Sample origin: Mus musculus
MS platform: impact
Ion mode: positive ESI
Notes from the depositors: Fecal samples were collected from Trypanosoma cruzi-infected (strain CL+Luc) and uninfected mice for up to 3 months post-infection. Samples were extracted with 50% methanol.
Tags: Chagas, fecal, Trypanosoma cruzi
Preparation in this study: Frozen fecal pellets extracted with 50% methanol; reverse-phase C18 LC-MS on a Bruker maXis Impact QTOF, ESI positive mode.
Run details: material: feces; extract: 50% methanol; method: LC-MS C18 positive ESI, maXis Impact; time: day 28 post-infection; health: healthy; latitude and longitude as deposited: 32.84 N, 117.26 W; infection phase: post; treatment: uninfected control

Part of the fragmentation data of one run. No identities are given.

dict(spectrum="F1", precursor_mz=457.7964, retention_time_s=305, mz_values=np.array([95.090,109.106,119.089,121.106,131.077,133.106,135.122,145.106,147.121,149.101,150.106,159.121,161.138,175.115,203.143,351.187,355.267,356.272,369.200,387.236,389.255,390.254,413.258,429.235,431.267,445.219,447.246,449.277]), intensity_values=np.array([5,6,9,5,13,6,5,8,5,27,7,11,6,5,7,10,19,5,5,14,100,9,6,6,9,5,13,5]))

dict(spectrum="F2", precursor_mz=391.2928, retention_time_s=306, mz_values=np.array([95.091,105.076,107.090,109.107,119.090,121.106,131.090,133.106,135.121,145.106,147.122,149.137,157.107,159.121,161.137,173.137,175.152,177.132,185.137,193.127,195.142,199.152,207.142,213.167,255.213,337.256,355.267,356.270]), intensity_values=np.array([12,13,13,10,15,13,11,24,24,19,34,15,9,55,33,21,12,11,13,10,13,18,10,18,9,21,100,26]))

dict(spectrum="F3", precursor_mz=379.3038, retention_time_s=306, mz_values=np.array([81.076,109.106,123.122,129.075,135.085,147.085,151.080,157.106,161.101,163.080,171.120,175.080,175.116,185.100,189.096,189.132,199.116,203.111,227.184,245.194,255.178,273.188,290.214,344.262,345.264,361.288,362.290,379.298]), intensity_values=np.array([13,11,11,12,14,38,24,14,19,35,11,36,23,16,15,10,11,17,16,39,23,39,15,100,21,96,20,10]))

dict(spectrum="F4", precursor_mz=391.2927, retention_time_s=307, mz_values=np.array([95.091,105.075,107.091,109.106,119.090,121.106,131.090,133.106,135.122,145.106,147.122,149.138,157.106,159.121,161.137,173.137,175.152,177.133,185.138,193.126,195.143,199.152,207.141,213.167,254.206,337.256,355.267,356.270]), intensity_values=np.array([10,11,14,11,16,16,11,20,26,20,28,14,9,51,34,19,10,11,11,9,12,19,11,16,9,27,100,25]))

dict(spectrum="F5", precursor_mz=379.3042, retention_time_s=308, mz_values=np.array([72.087,81.076,109.106,123.122,129.074,135.085,143.090,147.085,151.080,157.106,161.101,163.080,171.121,175.080,175.116,185.100,189.095,189.132,203.111,227.183,245.193,255.178,273.189,290.215,344.262,345.264,361.288,362.290]), intensity_values=np.array([12,16,12,14,16,17,14,52,32,17,25,45,14,36,27,17,15,12,20,17,42,22,41,16,99,19,100,20]))

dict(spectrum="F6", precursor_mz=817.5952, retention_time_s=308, mz_values=np.array([159.122,337.255,338.259,353.251,355.266,356.270,357.273,371.260,373.277,374.280,391.287]), intensity_values=np.array([5,12,3,8,100,26,3,5,70,20,5]))

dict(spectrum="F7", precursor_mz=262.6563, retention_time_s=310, mz_values=np.array([91.061,95.091,105.075,119.091,131.091,133.105,145.106,157.024,159.122,171.121,173.094,175.033,177.092,182.101,184.097,191.105,193.044,195.109,196.113,199.071,205.110,206.120,214.116,217.078,223.122,224.125,232.127,241.131]), intensity_values=np.array([9,10,17,15,11,16,11,12,10,11,14,14,12,16,12,20,10,15,11,16,27,12,43,19,100,12,72,27]))

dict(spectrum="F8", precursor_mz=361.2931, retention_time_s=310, mz_values=np.array([72.088,81.075,95.091,109.106,123.122,129.074,133.107,135.085,143.090,147.085,147.121,151.079,157.106,161.101,163.080,171.122,175.079,175.116,185.099,189.096,245.193,255.179,273.187,324.293,325.298,341.319,342.318,344.262]), intensity_values=np.array([22,25,30,20,13,14,13,15,13,44,15,28,26,26,31,19,24,29,14,16,30,14,27,100,20,45,14,58]))

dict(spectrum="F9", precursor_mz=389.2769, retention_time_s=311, mz_values=np.array([109.106,119.090,131.090,133.106,135.121,145.106,147.121,157.105,159.121,161.137,173.136,175.117,177.132,183.121,185.137,197.137,199.153,209.136,211.152,225.169,227.147,245.157,317.229,335.239,353.250,354.253,355.265,371.260]), intensity_values=np.array([29,22,22,44,32,37,47,41,72,32,24,25,22,24,26,30,34,22,23,25,28,29,30,78,100,24,71,33]))

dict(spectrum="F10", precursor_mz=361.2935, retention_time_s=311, mz_values=np.array([72.088,81.075,93.072,95.092,98.066,105.074,109.105,121.106,123.122,131.091,135.122,143.089,147.084,151.079,157.106,163.078,175.079,175.114,245.195,255.175,306.285,307.283,324.292,325.296,341.321,342.319,344.259,359.330]), intensity_values=np.array([10,4,3,8,3,4,7,4,5,5,3,5,9,5,5,7,5,5,7,4,8,4,100,17,42,8,12,4]))

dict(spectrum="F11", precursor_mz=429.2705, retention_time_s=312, mz_values=np.array([85.034,93.076,95.091,107.091,109.105,119.091,121.107,133.106,135.121,137.101,144.107,145.106,147.120,151.116,159.122,171.123,173.137,185.138,203.182,213.168,231.178,249.188,351.219,355.263,413.305,427.226,427.259,429.265]), intensity_values=np.array([32,8,10,10,8,11,18,10,11,12,11,8,15,7,10,7,7,9,7,10,12,33,8,10,8,8,14,100]))

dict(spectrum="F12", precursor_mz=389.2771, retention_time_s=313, mz_values=np.array([105.075,107.090,109.107,119.090,131.090,133.106,135.121,145.106,147.121,157.105,159.122,161.138,171.121,173.137,177.132,185.137,197.135,199.152,213.166,225.168,227.148,229.162,335.241,337.256,353.250,355.266,371.259,373.278]), intensity_values=np.array([27,26,20,21,19,51,28,40,48,21,84,23,21,22,20,24,29,40,24,23,25,21,47,24,78,100,31,19]))

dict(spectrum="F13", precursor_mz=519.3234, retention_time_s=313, mz_values=np.array([447.295,448.298,449.302,517.349,519.316]), intensity_values=np.array([59,15,2,2,100]))

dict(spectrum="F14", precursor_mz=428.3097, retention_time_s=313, mz_values=np.array([81.076,85.033,93.076,107.090,109.106,119.092,121.106,131.090,133.105,135.121,137.100,144.106,145.107,147.123,149.100,151.116,157.105,159.121,161.137,163.116,213.168,231.178,249.189,333.212,351.218,353.249,354.254,355.266]), intensity_values=np.array([17,100,22,29,16,22,55,14,31,24,33,44,21,40,18,27,17,30,20,15,33,34,80,20,35,20,19,53]))

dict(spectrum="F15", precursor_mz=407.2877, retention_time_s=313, mz_values=np.array([95.092,107.090,119.091,131.091,133.106,145.104,147.122,157.106,159.121,161.135,185.139,197.137,199.152,211.151,213.168,214.173,225.167,227.148,227.183,231.178,243.140,307.245,325.255,335.242,353.251,354.255,355.265,371.259]), intensity_values=np.array([13,12,29,22,25,27,25,16,29,13,23,34,20,15,48,12,12,20,17,16,21,39,19,27,100,30,17,55]))

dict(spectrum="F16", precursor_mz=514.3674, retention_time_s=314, mz_values=np.array([103.080,117.096,131.075,132.079,189.117,259.183,287.177,415.222,447.294,512.274]), intensity_values=np.array([13,5,89,8,7,9,3,4,100,13]))

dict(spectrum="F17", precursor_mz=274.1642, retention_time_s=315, mz_values=np.array([91.062,93.076,95.090,105.075,119.091,121.106,133.107,135.121,136.053,145.106,147.120,157.105,159.123,172.094,182.103,185.098,190.102,196.098,197.112,200.119,203.108,206.120,215.123,224.129,233.134,255.092,269.107,271.123]), intensity_values=np.array([9,16,10,28,17,9,10,9,9,25,12,8,18,8,8,10,9,17,14,16,9,21,51,100,26,8,9,11]))

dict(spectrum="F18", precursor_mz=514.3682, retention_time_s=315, mz_values=np.array([103.081,112.117,116.075,117.096,131.075,132.079,146.100,175.137,189.117,259.183,260.187,287.179,447.294,512.272]), intensity_values=np.array([15,9,3,5,89,8,6,4,5,34,5,12,100,5]))

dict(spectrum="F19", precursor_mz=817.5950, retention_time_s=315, mz_values=np.array([159.121,337.256,338.259,355.266,356.269,357.272,373.277,374.280,375.283,391.287,392.290]), intensity_values=np.array([6,14,3,100,27,3,82,24,3,27,8]))

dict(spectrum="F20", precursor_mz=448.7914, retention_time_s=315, mz_values=np.array([95.091,105.074,121.105,124.080,133.106,135.121,140.110,145.105,147.121,159.122,161.138,173.137,195.142,213.166,253.195,337.253,355.265,356.270,373.280,410.260,410.762,411.225,429.234,430.239,445.229,446.272,446.783,447.244]), intensity_values=np.array([5,4,4,17,5,5,10,6,5,13,8,5,6,4,8,5,27,7,6,5,4,4,25,10,5,14,4,100]))

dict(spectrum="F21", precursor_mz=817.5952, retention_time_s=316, mz_values=np.array([159.121,337.256,338.259,355.266,356.270,357.273,373.276,374.280,391.287,392.291]), intensity_values=np.array([5,13,3,100,27,3,77,21,26,7]))

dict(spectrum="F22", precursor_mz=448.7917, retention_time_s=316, mz_values=np.array([95.090,107.090,109.107,121.105,124.081,125.083,133.106,135.122,140.112,145.107,147.121,159.122,161.136,173.137,216.108,253.195,355.267,356.269,373.278,410.259,411.224,419.268,429.232,430.235,445.228,446.272,447.184,447.244]), intensity_values=np.array([5,5,4,5,38,5,4,7,30,7,10,10,8,5,5,17,21,12,5,4,9,4,28,5,4,24,5,100]))

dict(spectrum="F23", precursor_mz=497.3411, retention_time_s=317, mz_values=np.array([103.081,107.090,109.107,117.096,131.075,132.078,145.105,147.123,149.101,150.105,159.122,161.139,175.134,189.131,199.151,203.152,226.184,240.201,337.250,355.269,447.246,453.257,463.258,464.284,465.254,466.263,495.259,495.297]), intensity_values=np.array([27,5,4,8,100,9,4,8,17,4,5,7,6,10,4,4,4,4,4,5,8,4,3,6,6,6,5,5]))

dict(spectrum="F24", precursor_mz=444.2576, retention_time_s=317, mz_values=np.array([94.071,120.086,122.064,124.080,135.122,138.096,139.099,140.112,166.090,207.153,235.147,251.179,252.183,253.192,279.174,355.266,429.234,444.252]), intensity_values=np.array([4,5,18,15,3,100,9,20,4,17,6,43,9,7,6,5,4,20]))

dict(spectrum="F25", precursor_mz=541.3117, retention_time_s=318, mz_values=np.array([116.076,120.086,122.065,131.075,138.096,139.099,140.112,162.117,207.153,233.169,235.147,251.179,252.182,263.143,264.145,279.174,280.176,382.214,398.245,426.242,427.243]), intensity_values=np.array([15,15,4,6,52,4,8,4,16,4,11,100,17,18,4,46,9,4,6,17,6]))

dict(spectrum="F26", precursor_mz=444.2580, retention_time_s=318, mz_values=np.array([95.090,107.091,109.105,122.065,124.081,133.106,135.122,138.096,139.099,140.111,147.122,149.099,149.137,159.121,173.136,175.118,207.154,213.166,216.106,235.147,251.179,252.183,253.194,279.173,314.144,355.269,400.229,429.230]), intensity_values=np.array([6,4,5,20,14,5,4,100,12,20,4,5,4,7,4,4,11,4,4,9,48,7,5,11,6,3,4,6]))

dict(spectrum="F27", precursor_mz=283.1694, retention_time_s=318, mz_values=np.array([91.061,93.075,95.091,105.075,107.090,109.106,119.090,131.090,133.106,145.106,147.120,157.105,159.120,161.137,169.075,175.033,190.097,196.099,197.112,200.118,203.104,205.107,206.118,215.124,224.129,233.132,269.108,271.125]), intensity_values=np.array([9,10,21,20,13,10,12,9,10,9,13,11,17,15,10,9,9,14,12,20,10,9,36,65,100,29,10,12]))

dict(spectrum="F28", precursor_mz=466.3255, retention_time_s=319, mz_values=np.array([85.034,95.091,109.106,121.107,123.049,124.053,137.065,144.107,147.120,149.063,149.138,159.123,163.079,277.220,278.223,305.214,306.218,337.228,355.266,371.225,407.245,408.245,429.233,447.245,448.246]), intensity_values=np.array([53,4,3,3,95,7,6,15,3,6,3,4,7,23,5,100,22,4,5,3,19,6,6,13,4]))

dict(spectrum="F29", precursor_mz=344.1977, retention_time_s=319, mz_values=np.array([81.075,88.044,99.032,105.075,107.089,111.032,119.091,121.106,139.025,155.148,171.121,175.151,219.141,222.189,223.176,239.150,240.154,240.199,258.157,271.153,280.176,298.187]), intensity_values=np.array([3,7,3,3,4,6,5,3,12,9,4,6,4,38,9,100,13,13,8,3,6,5]))

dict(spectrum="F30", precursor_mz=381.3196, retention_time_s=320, mz_values=np.array([72.087,109.105,119.089,121.106,131.090,135.084,135.120,147.086,147.122,149.100,151.080,157.107,159.120,163.080,165.097,173.101,175.117,229.199,247.210,257.191,275.204,292.230,346.276,347.282,361.285,363.303,364.298,379.247]), intensity_values=np.array([15,14,12,17,12,19,12,13,14,14,50,12,15,31,20,12,18,12,14,18,29,26,81,23,15,100,24,55]))

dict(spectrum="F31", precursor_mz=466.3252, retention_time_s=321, mz_values=np.array([85.034,95.090,109.105,123.049,124.052,126.027,135.121,137.064,144.107,145.107,147.121,159.119,161.137,163.079,253.199,277.219,278.223,305.215,306.219,319.214,337.227,355.267,407.243,408.251,429.232,447.244,463.240,466.319]), intensity_values=np.array([48,4,4,88,6,4,3,5,17,4,3,3,3,5,4,19,4,69,20,5,13,4,14,4,3,8,4,100]))

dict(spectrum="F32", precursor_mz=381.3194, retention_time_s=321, mz_values=np.array([83.092,121.106,123.085,131.091,135.087,147.085,149.102,151.080,152.081,161.103,163.080,163.117,165.095,175.117,177.097,229.199,247.209,257.193,275.204,276.207,292.231,293.235,346.278,347.279,363.303,364.307,379.248,381.314]), intensity_values=np.array([7,6,6,8,13,11,11,51,6,6,43,9,14,13,6,7,17,21,38,6,31,7,100,21,94,21,15,10]))

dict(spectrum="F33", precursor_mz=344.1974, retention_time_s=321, mz_values=np.array([93.076,105.077,107.092,109.107,110.076,120.095,123.123,133.108,135.122,139.024,155.148,187.042,212.146,222.189,223.177,239.150,240.155,240.199,241.142,252.197,258.157,284.174,308.172]), intensity_values=np.array([10,8,8,6,7,8,7,13,13,13,7,15,8,40,15,100,11,11,9,6,7,9,6]))

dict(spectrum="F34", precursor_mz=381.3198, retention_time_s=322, mz_values=np.array([72.087,83.091,119.090,123.085,131.090,135.085,145.105,147.085,149.101,151.080,163.080,163.117,164.078,165.095,175.116,177.097,187.116,229.199,247.210,257.194,275.203,276.207,292.231,346.277,347.280,363.304,364.308,379.249]), intensity_values=np.array([10,6,7,8,8,21,9,10,14,67,55,9,9,14,17,9,7,7,20,18,40,8,28,100,21,92,18,9]))

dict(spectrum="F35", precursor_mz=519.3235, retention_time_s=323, mz_values=np.array([445.280,446.281,447.296,448.299,449.300,516.340,517.299,517.350]), intensity_values=np.array([33,8,100,29,5,4,50,22]))

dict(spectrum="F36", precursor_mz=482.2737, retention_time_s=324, mz_values=np.array([86.102,120.085,126.134,132.085,147.120,158.101,159.102,160.081,162.116,166.091,169.138,176.112,177.113,188.148,189.150,208.068,241.157,245.168,279.173,289.194,290.198,317.185,318.191,331.086,335.192,336.196,353.203,354.205]), intensity_values=np.array([18,6,4,8,4,25,4,9,8,4,12,54,9,21,4,4,14,10,6,45,8,23,6,4,100,20,75,15]))

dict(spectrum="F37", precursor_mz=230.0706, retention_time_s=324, mz_values=np.array([128.068,129.071,144.062,145.070,146.024,146.072,147.035,155.055,161.047,162.049,171.030,186.039,187.054,189.040,190.043,191.040,197.087,212.055,215.043,216.048,230.068]), intensity_values=np.array([35,5,4,26,2,2,2,5,33,4,10,3,3,37,4,5,4,2,31,6,100]))

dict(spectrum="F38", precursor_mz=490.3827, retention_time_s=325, mz_values=np.array([85.034,107.092,109.106,121.106,128.076,130.092,133.106,144.107,145.107,147.120,149.101,159.121,183.190,187.155,237.223,255.174,256.177,271.183,335.195,339.255,340.261,422.243,463.238,465.189,465.248,481.242,487.308,488.318]), intensity_values=np.array([100,12,13,15,23,24,9,24,13,10,17,11,10,12,15,41,10,17,20,50,15,16,11,11,12,9,12,15]))

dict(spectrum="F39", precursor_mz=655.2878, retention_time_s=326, mz_values=np.array([116.077,126.027,130.072,145.102,161.138,165.093,177.058,180.108,199.152,209.134,266.108,330.205,337.247,353.255,355.264,356.268,373.280,425.347,465.255,483.269,520.239,596.266,637.265,651.385,652.395,653.326,653.393,655.278]), intensity_values=np.array([1,1,1,1,1,1,1,1,1,1,1,1,1,1,3,1,2,1,1,1,1,2,1,1,3,1,2,100]))

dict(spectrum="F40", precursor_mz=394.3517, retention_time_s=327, mz_values=np.array([95.091,100.081,105.075,107.091,119.091,120.094,121.106,133.105,145.106,146.112,147.122,148.126,159.121,161.137,162.142,171.121,207.143,213.168,214.172,231.177,232.181,247.174,248.177,278.254,355.268,356.270,357.273,394.347]), intensity_values=np.array([16,54,16,14,26,13,16,35,21,13,50,19,29,53,14,14,23,26,21,13,14,19,18,17,44,100,19,72]))

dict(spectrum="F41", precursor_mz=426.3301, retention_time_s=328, mz_values=np.array([107.090,119.091,133.106,145.106,147.122,159.121,161.137,199.152,207.142,211.152,213.168,245.157,247.173,259.174,261.187,337.255,355.266,356.269,373.277,374.281,411.224]), intensity_values=np.array([4,3,4,5,7,6,7,5,4,3,6,6,8,4,6,5,100,24,23,5,6]))

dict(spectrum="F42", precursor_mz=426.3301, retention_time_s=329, mz_values=np.array([107.091,145.106,147.121,159.122,161.137,199.153,213.168,227.184,245.158,247.172,254.206,261.187,273.188,337.255,355.265,356.269,357.272,373.277,374.279,411.222]), intensity_values=np.array([3,5,5,6,5,5,8,4,7,5,3,4,3,5,100,28,3,13,3,8]))

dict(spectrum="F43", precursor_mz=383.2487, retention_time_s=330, mz_values=np.array([72.089,95.091,121.105,123.086,131.089,135.121,147.086,149.100,149.137,151.082,163.079,171.121,197.138,257.192,275.205,292.233,346.276,347.282,348.294,350.307,353.203,363.301,364.304,366.303,367.335,381.265,381.312,383.243]), intensity_values=np.array([3,6,4,3,4,2,2,3,3,7,8,3,2,2,3,3,14,4,3,17,3,12,3,4,11,4,6,100]))

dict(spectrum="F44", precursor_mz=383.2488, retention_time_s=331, mz_values=np.array([95.090,107.090,109.107,121.108,126.097,131.090,133.106,135.086,145.105,147.121,149.136,151.081,175.119,187.152,257.195,275.206,346.275,347.283,348.288,350.308,351.306,363.303,365.319,366.302,367.332,381.231,381.266,381.315]), intensity_values=np.array([29,22,17,17,27,29,25,29,20,28,26,40,20,18,18,20,100,25,18,81,16,68,19,37,48,17,38,27]))

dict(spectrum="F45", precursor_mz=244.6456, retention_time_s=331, mz_values=np.array([79.061,81.076,91.061,93.076,97.971,105.074,107.091,115.983,133.106,145.107,147.120,157.106,159.122,169.075,170.082,183.089,185.050,185.138,190.098,193.042,196.099,197.112,203.063,203.107,206.120,215.124,224.129,233.133]), intensity_values=np.array([22,24,23,22,24,50,45,29,21,24,24,23,20,32,62,22,18,20,26,31,30,21,26,26,32,41,100,30]))

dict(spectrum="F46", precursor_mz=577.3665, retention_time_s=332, mz_values=np.array([289.195,505.336,506.340,507.343,577.358]), intensity_values=np.array([2,35,10,2,100]))

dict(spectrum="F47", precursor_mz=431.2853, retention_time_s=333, mz_values=np.array([85.035,119.088,121.108,124.045,132.018,133.106,135.123,145.106,147.121,159.120,161.139,173.136,199.150,201.165,211.153,223.185,227.182,255.213,355.266,356.270,357.276,365.204,395.296,411.224,413.307,429.232,429.260,431.280]), intensity_values=np.array([3,2,2,2,2,3,2,3,3,4,3,2,2,2,2,3,3,2,15,4,3,3,2,3,5,6,8,100]))

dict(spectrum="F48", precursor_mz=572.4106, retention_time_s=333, mz_values=np.array([103.081,117.096,131.075,132.079,175.136,189.117,505.336]), intensity_values=np.array([14,7,100,8,4,10,53]))

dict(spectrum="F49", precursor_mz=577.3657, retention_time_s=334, mz_values=np.array([505.337,506.340,507.342,577.358]), intensity_values=np.array([37,10,2,100]))

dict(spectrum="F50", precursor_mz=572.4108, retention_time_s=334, mz_values=np.array([103.081,117.096,131.075,132.079,175.137,189.116,247.157,505.336]), intensity_values=np.array([17,8,100,9,6,10,3,57]))

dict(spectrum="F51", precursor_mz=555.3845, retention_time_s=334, mz_values=np.array([85.033,103.080,117.097,130.090,131.075,132.079,166.090,189.118,213.166,277.093,454.304,455.316,456.317,523.356,553.249,553.307,553.340]), intensity_values=np.array([3,26,6,3,100,10,4,5,4,9,5,43,14,4,5,3,5]))
